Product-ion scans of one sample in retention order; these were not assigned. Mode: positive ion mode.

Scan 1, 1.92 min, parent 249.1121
{129.0699,20; 131.0856,37; 143.0853,10; 145.0648,9; 157.0647,18; 159.0803,80; 161.0959,22; 170.0722,8; 171.0801,18; 173.0593,9; 187.0752,47; 188.9242,13; 189.0908,25; 199.0755,14; 204.0779,40; 216.0781,14; 231.1012,24; 249.1117,100}

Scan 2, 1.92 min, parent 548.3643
{87.0439,5; 89.0601,100; 133.0858,20; 235.9155,3}

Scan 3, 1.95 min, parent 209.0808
{63.9987,4; 71.0133,6; 81.0702,3; 83.0496,6; 93.0702,7; 97.0287,11; 109.0649,6; 111.0806,9; 125.0232,8; 135.0804,6; 137.0596,10; 139.0752,18; 163.0391,3; 163.0749,4; 181.0856,5; 185.9278,4; 203.9381,9; 209.0806,100}

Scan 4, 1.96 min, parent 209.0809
{57.0342,2; 71.0133,7; 81.0704,4; 83.0496,8; 93.0702,8; 95.0495,3; 97.0287,14; 97.0651,3; 109.0651,6; 111.0806,11; 125.0234,9; 135.0805,5; 137.0596,11; 139.0753,20; 140.0786,3; 163.0752,5; 181.0858,5; 209.0807,100}

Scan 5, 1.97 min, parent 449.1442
{151.0390,20; 167.0701,20; 191.0698,24; 231.0644,38; 235.0595,50; 249.0754,100; 277.0699,27; 309.0746,26; 323.0906,18; 338.0782,29; 341.1024,52; 351.0879,30; 353.1017,26; 369.0965,92; 370.1022,20; 381.0970,57; 386.1019,26; 401.1239,52}

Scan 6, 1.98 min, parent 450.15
{191.0701,37; 231.0647,39; 235.0591,45; 249.0758,100; 250.0789,23; 309.0750,30; 313.1072,24; 338.0773,30; 341.1013,52; 342.1053,25; 351.0851,29; 369.0969,87; 370.1016,42; 381.0971,41; 382.1006,22; 386.0983,25; 401.1219,37; 402.1266,27}

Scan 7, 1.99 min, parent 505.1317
{132.9236,5; 147.0056,7; 162.0285,86; 205.0471,87; 217.0818,5; 220.0139,6; 220.0338,31; 293.0999,6; 307.1141,8; 482.8767,6; 505.1315,100}

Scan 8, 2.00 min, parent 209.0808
{71.0133,5; 83.0495,5; 93.0702,6; 97.0289,10; 109.0650,5; 111.0806,9; 121.0650,9; 125.0236,7; 135.0806,6; 137.0595,7; 139.0754,15; 149.0597,24; 163.0747,6; 177.0547,17; 181.0861,6; 185.9275,7; 203.9383,13; 209.0808,100}

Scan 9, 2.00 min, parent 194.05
{117.0336,3; 133.0284,98; 134.0316,14; 137.0597,18; 145.0284,16; 149.0597,15; 165.0546,19; 166.0581,4; 177.0546,17; 178.0260,42; 179.0295,8; 194.0528,100}

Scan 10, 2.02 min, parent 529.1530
{93.0314,4; 195.0265,15; 227.0527,40; 233.0419,33; 245.0632,6; 247.0575,5; 251.0531,5; 265.0682,100; 266.0716,4; 287.0734,5; 293.0629,17; 297.0943,5; 325.0891,41; 326.0927,4; 469.1306,6; 529.1523,5}

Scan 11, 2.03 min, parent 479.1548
{69.0341,100; 71.0497,9; 83.0496,26; 85.0289,8; 111.0443,25; 123.0440,46; 129.0547,43; 139.0389,21; 147.0442,11; 163.0388,22; 165.0547,14; 181.0494,21; 189.0546,5; 205.0492,4; 231.0649,32; 249.0755,4; 460.2757,16; 461.2826,4}

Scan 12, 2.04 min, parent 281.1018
{69.0341,15; 127.0389,12; 131.0856,9; 157.0648,29; 159.0805,15; 167.0701,21; 175.0753,13; 185.0595,18; 187.0752,13; 203.0703,14; 213.0546,14; 217.0860,10; 218.0936,41; 221.0807,61; 231.0651,12; 235.0966,11; 245.0801,9; 263.0911,100}

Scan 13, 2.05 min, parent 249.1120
{129.0700,21; 131.0856,35; 143.0854,9; 144.0570,7; 145.0648,7; 157.0648,18; 159.0804,76; 161.0960,24; 170.0723,8; 171.0802,16; 173.0598,7; 187.0753,57; 189.0909,29; 199.0752,10; 204.0781,35; 216.0780,14; 231.1014,21; 249.1119,100}

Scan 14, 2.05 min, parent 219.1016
{129.0700,16; 131.0856,29; 141.0698,18; 157.0648,20; 158.0726,8; 159.0069,5; 159.0804,35; 169.0645,12; 170.0723,6; 174.0675,47; 175.0752,11; 186.0675,12; 187.0750,7; 189.0909,100; 190.0943,6; 191.1063,6; 201.0909,40; 219.1015,44}

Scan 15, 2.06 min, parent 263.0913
{129.0701,26; 131.0856,66; 141.0698,19; 144.0570,31; 157.0648,37; 159.0805,100; 169.0762,18; 172.0516,10; 175.0756,13; 185.0596,18; 187.0754,60; 191.0696,10; 203.0704,12; 213.0549,10; 218.0937,55; 219.1013,18; 221.0808,63; 263.0916,79}

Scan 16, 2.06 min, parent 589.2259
{61.0400,2; 97.0481,1; 249.1123,2; 309.2125,2; 363.0802,2; 397.1260,13; 429.1520,2; 443.1678,10; 522.0758,2; 574.2006,6; 589.2252,100}

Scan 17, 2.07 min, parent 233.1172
{117.0702,10; 141.0699,21; 143.0854,10; 144.0572,8; 145.0649,40; 145.1011,20; 155.0854,11; 158.0726,27; 169.0646,19; 173.0599,12; 173.0961,64; 177.0543,10; 186.0682,8; 192.0780,34; 201.0910,81; 205.0860,17; 218.0942,11; 233.1172,100}

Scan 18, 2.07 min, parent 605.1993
{65.0397,100; 308.0503,15}

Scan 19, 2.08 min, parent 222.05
{107.0495,32; 135.0442,16; 162.0312,11; 163.0391,59; 179.0341,10; 190.0262,78; 191.0340,6; 194.0575,6; 195.0653,11; 207.0290,20; 208.0368,100; 222.0526,3}

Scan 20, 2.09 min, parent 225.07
{107.0495,19; 108.0528,26; 135.0444,7; 136.0475,13; 162.0311,4; 163.0369,21; 164.0424,51; 165.0440,8; 180.0374,9; 190.0261,11; 191.0294,85; 192.0312,17; 196.0685,11; 208.0334,23; 209.0399,100; 210.0416,26}

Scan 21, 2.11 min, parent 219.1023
{129.0701,15; 131.0857,24; 141.0700,18; 156.0737,5; 157.0648,19; 158.0725,6; 159.0805,28; 161.0962,3; 169.0645,14; 170.0725,5; 174.0677,47; 175.0749,11; 186.0676,12; 189.0911,100; 190.0945,6; 191.1068,6; 201.0911,40; 219.1016,40}

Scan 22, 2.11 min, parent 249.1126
{129.0702,18; 131.0858,31; 133.0647,6; 143.0856,9; 145.0650,7; 157.0649,15; 159.0806,67; 161.0961,20; 170.0725,8; 171.0804,15; 187.0754,45; 189.0913,27; 199.0754,9; 204.0783,30; 216.0780,12; 221.1175,6; 231.1018,18; 249.1121,100}

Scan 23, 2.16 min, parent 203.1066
{84.9602,22; 115.0542,2; 128.0621,10; 137.0597,2; 143.0495,4; 143.0855,43; 160.0517,6; 161.0600,8; 162.0675,16; 162.9736,5; 171.0804,63; 172.0846,8; 174.0675,20; 175.0753,44; 180.9841,5; 188.0833,18; 203.1066,100}

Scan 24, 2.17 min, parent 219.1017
{65.0975,4; 129.0699,14; 131.0855,25; 141.0698,14; 157.0647,19; 158.0726,8; 159.0804,27; 161.0963,4; 169.0645,12; 170.0722,5; 174.0674,46; 175.0746,12; 186.0677,10; 189.0909,100; 190.0941,8; 191.1060,5; 201.0908,35; 219.1013,37}

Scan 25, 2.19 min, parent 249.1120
{129.0701,20; 131.0854,34; 143.0852,6; 157.0645,7; 159.0803,74; 161.0960,22; 170.9147,16; 171.0804,21; 173.0594,7; 187.0754,55; 188.9250,26; 189.0906,26; 203.0703,6; 204.0781,35; 216.0784,14; 221.1174,6; 231.1015,22; 249.1118,100}

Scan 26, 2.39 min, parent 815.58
{178.7812,1; 313.3020,1; 406.8733,1; 406.9257,1; 517.8451,1; 762.3229,1; 815.5804,100}

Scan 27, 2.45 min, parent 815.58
{73.8822,1; 77.9990,1; 234.1861,1; 243.1386,1; 359.2191,1; 503.5300,1; 504.9302,1; 598.7390,1; 741.4655,1; 762.4270,1; 815.5803,100}

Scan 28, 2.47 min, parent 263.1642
{81.0703,16; 93.0703,19; 97.0651,19; 105.0701,23; 107.0859,48; 111.0806,22; 119.0858,18; 121.1014,18; 131.0856,60; 135.0805,22; 135.1169,38; 145.1012,53; 149.0961,100; 163.1117,19; 189.1274,20; 217.1586,33; 245.1534,66; 263.1639,18}

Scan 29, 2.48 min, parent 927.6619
{927.6612,100}

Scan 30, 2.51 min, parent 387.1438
{107.0494,25; 153.0546,56; 159.0808,12; 167.0701,53; 187.0754,22; 203.0701,31; 217.0860,27; 277.0858,21; 291.1009,13; 294.0876,13; 301.0703,100; 302.0753,13; 309.1106,17; 316.0939,91; 317.0990,12; 329.1014,26; 339.0855,12; 369.1335,14}

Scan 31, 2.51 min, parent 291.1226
{131.0857,9; 143.0857,7; 159.0805,20; 161.0963,8; 170.0725,16; 171.0804,13; 187.0753,31; 189.0911,15; 198.0678,8; 199.0753,10; 204.0780,10; 216.0781,29; 221.1176,6; 231.1015,71; 232.1051,6; 249.1120,100; 250.1155,8; 291.1228,36}

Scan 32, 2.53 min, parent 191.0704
{115.0543,3; 117.0702,8; 131.0492,19; 143.0493,8; 145.0648,27; 159.0441,20; 173.0597,100; 174.0632,6; 176.0470,4; 191.0702,30}

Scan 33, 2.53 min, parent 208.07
{121.0650,3; 136.0520,11; 148.0519,13; 151.0754,74; 152.0788,11; 163.0390,9; 163.0753,6; 179.0703,55; 180.0736,10; 184.9692,2; 191.0338,13; 192.0415,32; 193.0451,5; 208.0684,100}

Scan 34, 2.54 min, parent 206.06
{121.0649,4; 135.0441,3; 136.0519,14; 148.0518,16; 151.0753,100; 163.0389,18; 163.0753,10; 178.0624,16; 179.0702,86; 191.0338,37; 192.0416,47; 206.0576,13}

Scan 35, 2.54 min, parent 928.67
{927.6609,91; 928.6641,100}

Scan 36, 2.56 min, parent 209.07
{55.0186,7; 136.0523,4; 137.0551,10; 149.0549,12; 151.0753,23; 152.0787,75; 153.0808,8; 164.0423,9; 164.0787,7; 179.0701,10; 180.0736,64; 181.0750,9; 184.9692,4; 192.0377,17; 193.0451,36; 194.0462,5; 203.9386,6; 209.0685,100}

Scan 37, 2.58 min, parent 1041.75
{1040.7457,87; 1041.7482,100}

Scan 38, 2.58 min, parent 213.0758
{79.0548,3; 81.0704,9; 88.0761,3; 91.0547,6; 94.0417,4; 107.0495,3; 109.0650,17; 121.0286,5; 137.0597,3; 139.0389,5; 153.0547,3; 154.0624,76; 155.0658,5; 166.0259,3; 181.0494,100; 182.0530,7}

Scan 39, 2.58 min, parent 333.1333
{114.0916,4; 209.0961,4; 227.1065,34; 233.0806,14; 241.1223,11; 244.0727,6; 254.0928,6; 255.1014,100; 256.1049,7; 257.1171,9; 258.0884,28; 269.1170,24; 279.1014,5; 282.0878,5; 285.1121,9; 297.1118,78; 298.1152,7; 318.0342,5}

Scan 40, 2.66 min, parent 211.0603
{95.0496,24; 107.0131,2; 122.0365,4; 123.0444,4; 140.0469,7; 141.0548,2; 150.0311,9; 165.0549,3; 167.0341,5; 168.0417,19; 178.0259,16; 181.0130,4; 196.0366,60; 197.0401,3; 211.0601,100}

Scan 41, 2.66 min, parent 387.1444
{107.0494,19; 114.0917,28; 137.0599,15; 153.0546,66; 167.0702,57; 187.0758,20; 203.0700,36; 217.0865,32; 257.0808,16; 277.0864,16; 291.1015,15; 301.0706,95; 309.1115,18; 316.0938,100; 317.0988,14; 329.1019,25; 337.1068,17; 354.1104,14}

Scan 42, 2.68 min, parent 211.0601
{95.0495,30; 96.0528,3; 107.0129,3; 122.0364,5; 123.0444,4; 140.0468,8; 150.0310,11; 151.0373,2; 165.0544,4; 167.0338,6; 168.0416,24; 169.0448,4; 178.0258,18; 179.0293,3; 181.0129,5; 196.0365,65; 197.0399,12; 211.0599,100}

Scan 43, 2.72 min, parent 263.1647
{81.0703,9; 93.0703,9; 95.0861,9; 97.0652,85; 99.0810,16; 107.0856,9; 111.0807,75; 119.0855,39; 121.1012,16; 133.1017,19; 165.0907,15; 171.1169,26; 173.1329,32; 199.1482,45; 217.1586,100; 219.1381,19; 245.1534,77; 263.1639,79}

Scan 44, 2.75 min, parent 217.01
{61.0113,13; 111.0443,3; 139.0001,7; 155.0709,5; 157.0108,100}

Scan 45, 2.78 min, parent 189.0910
{79.0218,5; 129.0701,11; 131.0854,3; 144.9473,7; 157.0650,6; 158.0726,19; 159.0440,5; 161.0961,5; 174.0674,67; 175.0710,4; 189.0908,100}

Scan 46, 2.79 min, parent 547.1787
{121.0649,22; 143.0466,21; 163.0386,4; 203.0520,7; 233.0417,13; 247.0574,3; 265.0677,13; 311.0886,11; 353.0993,67; 354.1042,5; 367.1137,8; 369.1295,3; 385.1252,100; 386.1284,9; 547.1779,10}

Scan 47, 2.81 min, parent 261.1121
{131.0852,5; 141.0698,10; 157.0646,4; 158.0725,4; 159.0803,12; 169.0647,10; 170.0724,5; 174.0674,8; 175.0755,4; 186.0674,14; 189.0908,42; 191.1067,4; 201.0908,100; 202.0940,7; 219.1013,57; 220.1043,4; 261.1107,8}

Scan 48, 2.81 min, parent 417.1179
{131.0490,25; 132.0571,52; 133.0647,30; 149.0598,21; 160.0517,38; 161.0596,100; 165.0546,22; 167.0701,50; 177.0547,22; 179.0337,23; 180.0778,48; 182.0935,21; 192.0778,60; 207.0287,91; 209.0448,27; 221.0442,55; 263.0542,21; 367.0803,29}

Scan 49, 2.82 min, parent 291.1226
{129.0697,5; 131.0857,9; 143.0854,6; 159.0803,20; 161.0964,5; 170.0724,16; 171.0800,14; 187.0753,27; 189.0908,14; 198.0674,10; 199.0757,11; 204.0777,12; 216.0777,26; 231.1014,76; 232.1051,6; 249.1119,100; 250.1150,9; 291.1227,36}

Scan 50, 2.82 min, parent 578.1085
{114.0914,3; 121.0648,100; 122.0681,4; 165.0545,5; 192.9947,4; 202.8546,3; 207.0099,4; 233.9962,13; 247.0039,4; 263.9703,14; 348.3820,4}

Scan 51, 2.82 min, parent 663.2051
{65.0390,12; 114.0915,4; 217.0475,13; 232.0706,100; 233.0756,4; 389.0633,32; 401.1254,4; 404.0864,96; 405.0912,11; 422.0970,14; 423.1039,92; 424.1073,5; 437.1168,3; 453.1146,25; 454.1188,4; 591.7325,3}

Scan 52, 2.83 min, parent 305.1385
{137.0596,7; 209.0961,9; 213.0908,3; 217.0857,16; 227.1064,5; 231.1017,6; 237.0906,7; 241.1218,18; 243.1013,16; 245.1171,33; 254.0935,29; 255.1002,6; 258.0882,21; 259.0960,21; 269.1169,100; 270.1202,9; 272.1029,4; 287.1273,12}

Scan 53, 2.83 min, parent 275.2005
{81.0704,15; 93.0702,15; 95.0859,23; 107.0858,30; 109.1014,25; 119.0855,12; 121.1013,54; 123.1169,19; 133.1012,16; 135.1168,20; 147.1167,13; 159.1168,19; 173.1324,25; 175.1476,10; 219.1379,12; 229.1949,100; 257.1896,17; 275.2002,19}

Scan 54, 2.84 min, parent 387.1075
{103.0545,9; 131.0492,45; 149.0597,9; 150.0673,9; 160.0519,7; 161.0593,8; 162.0675,15; 167.0701,7; 173.0593,7; 176.0467,11; 177.0545,12; 178.0622,11; 179.0337,30; 191.0701,100; 192.0778,37; 207.0288,24; 209.0440,11; 369.0957,7}

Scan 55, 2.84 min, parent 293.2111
{69.0705,19; 81.0704,14; 93.0703,14; 95.0859,21; 105.0701,17; 107.0857,35; 109.1014,30; 119.0856,20; 121.1013,100; 123.1169,19; 133.1012,14; 135.1168,23; 139.1116,20; 159.1168,24; 173.1323,30; 229.1948,82; 275.2006,19; 293.2108,30}

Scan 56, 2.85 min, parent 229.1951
{69.0704,9; 93.0702,9; 95.0859,13; 105.0701,35; 107.0858,23; 109.1014,14; 119.0856,26; 121.1013,42; 123.1169,8; 133.1012,13; 135.1168,12; 145.1012,9; 147.1167,19; 159.1167,36; 161.1323,7; 173.1324,42; 187.1480,19; 229.1949,100}

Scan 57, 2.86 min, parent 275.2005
{81.0704,19; 93.0702,19; 95.0859,32; 107.0858,42; 109.1015,31; 119.0858,17; 121.1013,72; 123.1169,25; 133.1012,20; 135.1168,24; 147.1169,14; 159.1168,18; 161.1324,14; 173.1324,30; 229.1949,100; 230.1983,40; 257.1901,15; 275.1999,17}

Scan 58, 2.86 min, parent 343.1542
{103.0546,19; 131.0492,37; 137.0597,100; 145.0647,26; 148.0516,11; 151.0390,70; 151.0752,32; 159.0803,20; 161.0596,39; 162.0676,12; 163.0752,41; 177.0909,12; 191.1064,11; 193.0853,13; 204.0781,32; 219.1017,18; 245.0700,10; 293.1166,13}

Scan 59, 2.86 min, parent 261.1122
{131.0855,5; 141.0698,9; 157.0648,5; 159.0802,10; 169.0645,12; 170.0725,7; 174.0674,8; 175.0756,4; 186.0676,13; 189.0909,43; 191.1068,4; 201.0908,100; 202.0943,7; 219.1013,59; 220.1044,4; 261.1111,8}

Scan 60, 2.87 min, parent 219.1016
{129.0700,16; 131.0855,27; 134.9559,10; 141.0696,18; 157.0644,15; 158.0726,11; 159.0065,16; 159.0803,46; 169.0644,13; 174.0675,46; 175.0753,13; 177.0906,10; 186.0675,16; 189.0909,100; 191.1063,11; 192.9624,9; 201.0908,41; 219.1012,54}

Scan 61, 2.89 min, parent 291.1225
{131.0856,6; 137.0594,6; 151.0391,15; 152.0418,10; 159.0805,19; 161.0961,7; 170.0723,20; 171.0804,10; 187.0751,30; 189.0911,14; 198.0676,12; 199.0754,11; 204.0780,12; 216.0779,25; 231.1013,69; 249.1119,100; 250.1157,7; 291.1224,36}

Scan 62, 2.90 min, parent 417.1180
{105.0702,9; 131.0492,24; 132.0571,58; 133.0651,17; 160.0519,45; 161.0234,10; 161.0597,100; 162.0650,6; 167.0704,8; 175.0753,12; 177.0547,12; 179.0340,6; 180.0780,11; 191.0700,9; 192.0780,62; 193.0822,5; 207.0287,31; 367.0809,33}

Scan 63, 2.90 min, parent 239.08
{149.0552,10; 176.0465,18; 177.0501,65; 179.0658,25; 192.0373,23; 193.0480,9; 194.0529,38; 195.0556,9; 204.0391,9; 205.0450,42; 206.0469,9; 208.0320,42; 209.0335,9; 210.0840,9; 222.0503,13; 223.0555,100; 224.0573,23; 239.0808,84}

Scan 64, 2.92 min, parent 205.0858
{115.0544,10; 117.0700,47; 145.0647,100; 146.0680,7; 155.0602,21; 161.0595,6; 173.0596,57; 174.0629,4; 190.0622,16; 205.0855,6}

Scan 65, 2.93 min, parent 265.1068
{117.0700,14; 145.0648,54; 155.0604,3; 159.0802,4; 167.0700,3; 173.0597,100; 174.0629,6; 175.0756,4; 187.0753,6; 190.0625,27; 203.0699,10; 205.0858,25; 217.0859,50; 236.0672,4}

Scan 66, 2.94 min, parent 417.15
{107.0495,3; 133.0650,6; 145.0650,4; 161.0599,17; 167.0704,100; 168.0746,4; 173.0599,21; 179.0342,10; 180.0782,6; 181.0497,33; 191.0706,7; 192.0784,4; 193.0858,3; 205.0860,5; 207.0291,16; 233.0808,5}

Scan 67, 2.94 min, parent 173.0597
{91.0546,4; 103.0547,6; 115.0546,91; 116.0578,4; 117.0702,97; 118.0735,3; 127.0545,5; 130.0415,5; 143.0493,7; 145.0650,100; 146.0685,5; 155.0605,45; 161.0599,7; 173.0599,62}

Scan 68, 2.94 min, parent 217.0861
{128.0619,2; 156.0571,52; 157.0112,5; 157.0603,4; 173.0601,2; 174.0679,3; 184.0521,13; 202.0627,30; 203.0659,3; 217.0861,100}

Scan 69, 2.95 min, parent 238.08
{148.0517,15; 166.0625,7; 175.0389,6; 176.0468,76; 177.0503,15; 178.0625,28; 181.0861,9; 191.0337,20; 193.0496,42; 194.0546,11; 204.0417,45; 205.0455,10; 207.0287,47; 208.0321,9; 209.0809,10; 222.0521,100; 223.0554,23; 238.0789,80}

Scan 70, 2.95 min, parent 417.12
{105.0701,4; 107.0495,4; 133.0649,11; 161.0596,28; 167.0702,100; 173.0596,19; 177.0547,5; 179.0339,50; 180.0781,10; 181.0495,39; 182.0934,5; 191.0702,12; 192.0781,12; 193.0861,6; 205.0857,5; 207.0288,62; 208.0323,4; 233.0806,6}

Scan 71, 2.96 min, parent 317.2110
{95.0861,24; 105.0703,26; 107.0858,25; 119.0857,25; 157.1010,23; 159.0801,22; 161.0959,41; 171.1168,24; 183.1165,28; 185.1323,24; 187.1119,47; 199.1115,28; 211.1120,24; 213.1273,44; 253.1950,29; 281.1892,25; 299.2003,100; 317.2106,99}

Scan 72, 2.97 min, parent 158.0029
{55.9351,21; 72.9377,3; 74.9380,4; 78.9975,21; 88.9689,3; 90.9482,4; 97.0080,30; 106.9922,100; 107.9507,4; 114.9716,3; 115.9643,10; 117.9595,4; 125.0026,96; 128.9508,27; 135.9454,12; 146.9612,6; 153.9560,4}

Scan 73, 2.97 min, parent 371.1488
{137.0597,100; 159.0802,32; 167.0701,46; 187.0754,31; 217.0859,90; 233.0965,25; 241.0856,20; 247.0963,18; 249.0911,23; 261.0906,35; 277.0862,25; 278.0931,26; 285.0755,47; 293.1165,26; 300.0990,48; 313.1067,22; 321.1119,21; 326.1155,19}

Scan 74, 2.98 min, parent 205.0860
{84.9601,14; 115.0540,10; 117.0700,42; 145.0647,100; 146.0678,4; 155.0603,20; 161.0595,8; 173.0596,54; 174.0625,4; 190.0622,13; 205.0853,16}

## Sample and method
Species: Euphorbiaceae
Mass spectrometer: Q-Exactive Plus
Preparation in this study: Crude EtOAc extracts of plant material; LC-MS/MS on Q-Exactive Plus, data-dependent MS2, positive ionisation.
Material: plant crude extract
Extract: ethyl acetate
Setting: New Caledonia
Method: Q-Exactive Plus, ddMS2, positive mode
Data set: New Caledonian Euphorbiaceae part2
